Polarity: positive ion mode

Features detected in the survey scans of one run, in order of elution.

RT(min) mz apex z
6.33 597.102 1.0e2 1
6.33 421.172 6.9e1 -
6.33 366.027 3.9e1 -
6.34 191.140 1.3e2 -
6.34 507.171 6.0e1 -
6.34 335.053 5.5e1 -
6.36 209.151 4.4e1 -
6.39 421.170 5.2e1 1
6.43 154.992 3.9e1 -
6.45 141.958 8.0e1 -
6.45 559.187 5.1e1 -
6.46 369.107 8.5e1 1
6.47 128.951 7.8e1 -
6.50 559.175 4.1e1 -
6.59 102.013 5.6e1 -
6.72 111.983 4.3e1 -
6.79 102.013 5.5e1 -
6.84 130.007 7.4e1 -
6.87 141.959 7.7e1 -
6.91 111.981 4.5e1 -
7.08 158.002 1.3e2 -
7.12 102.012 6.0e1 -
7.14 186.955 9.8e1 -
7.27 182.977 3.9e1 -
7.28 128.951 8.9e1 -
7.28 141.959 7.9e1 -
7.32 130.007 8.3e1 -
7.42 102.013 4.4e1 -
7.47 130.966 1.1e2 -
7.50 182.975 4.5e1 -
7.56 111.984 4.2e1 -
7.62 113.964 1.2e2 -
7.76 154.985 4.9e1 -
7.79 102.013 5.3e1 -
7.87 154.989 4.4e1 -
7.90 141.959 7.8e1 -
7.94 130.966 1.4e2 -
7.95 518.088 1.1e2 -
7.96 447.171 4.3e1 -
7.97 335.052 9.8e1 1
7.98 317.042 6.8e1 1
7.98 519.096 6.2e1 -
8.09 154.987 5.9e1 -
8.11 128.951 9.1e1 -
8.18 228.194 9.9e1 1
8.22 482.203 6.2e1 -
8.32 186.955 1.0e2 -
8.44 186.957 9.8e1 -
8.46 154.989 4.9e1 -
8.46 387.174 5.6e1 -
8.47 387.166 4.9e1 -
8.58 102.014 4.6e1 -
8.64 186.955 1.0e2 -
8.65 111.984 5.3e1 -
8.68 111.980 4.0e1 -
8.73 154.989 4.7e1 -
8.84 130.965 9.1e1 1
8.85 154.986 6.0e1 -
8.89 111.982 4.8e1 -
8.92 281.099 1.1e2 -
8.92 147.065 5.2e1 -
8.92 321.036 4.3e1 -
8.93 425.125 1.2e2 1
8.93 489.216 1.2e2 -
8.93 369.159 1.2e2 1
8.93 826.231 8.5e1 -
8.93 487.088 8.4e1 -
8.93 488.248 8.4e1 -
8.93 795.302 8.3e1 1
8.93 827.241 8.3e1 1
8.93 366.029 5.9e1 -
8.93 406.199 4.6e1 -
8.94 811.273 5.6e1 -
8.95 409.151 1.1e2 -
8.95 455.201 4.7e1 -
8.98 489.085 3.9e1 1
9.01 433.226 4.8e1 -
9.06 419.212 1.1e2 -
9.12 111.983 4.3e1 -
9.15 486.084 5.6e1 -
9.17 432.223 1.3e2 -
9.19 425.119 6.4e1 -
9.23 389.175 7.0e1 -
9.24 288.284 9.8e1 -
9.26 102.012 4.4e1 -
9.29 242.281 7.8e1 -
9.31 425.121 6.9e1 -
9.37 474.234 8.5e1 -
9.38 419.214 8.8e1 -
9.43 154.987 4.9e1 -
9.45 128.953 7.1e1 -
9.59 186.955 1.0e2 -
9.67 154.988 4.8e1 -
9.70 128.952 7.6e1 -
9.74 387.176 5.2e1 -
9.78 111.983 3.9e1 -
9.89 102.013 4.0e1 -
9.95 298.241 4.0e1 -
10.00 154.985 5.3e1 -
10.02 368.161 4.6e1 -
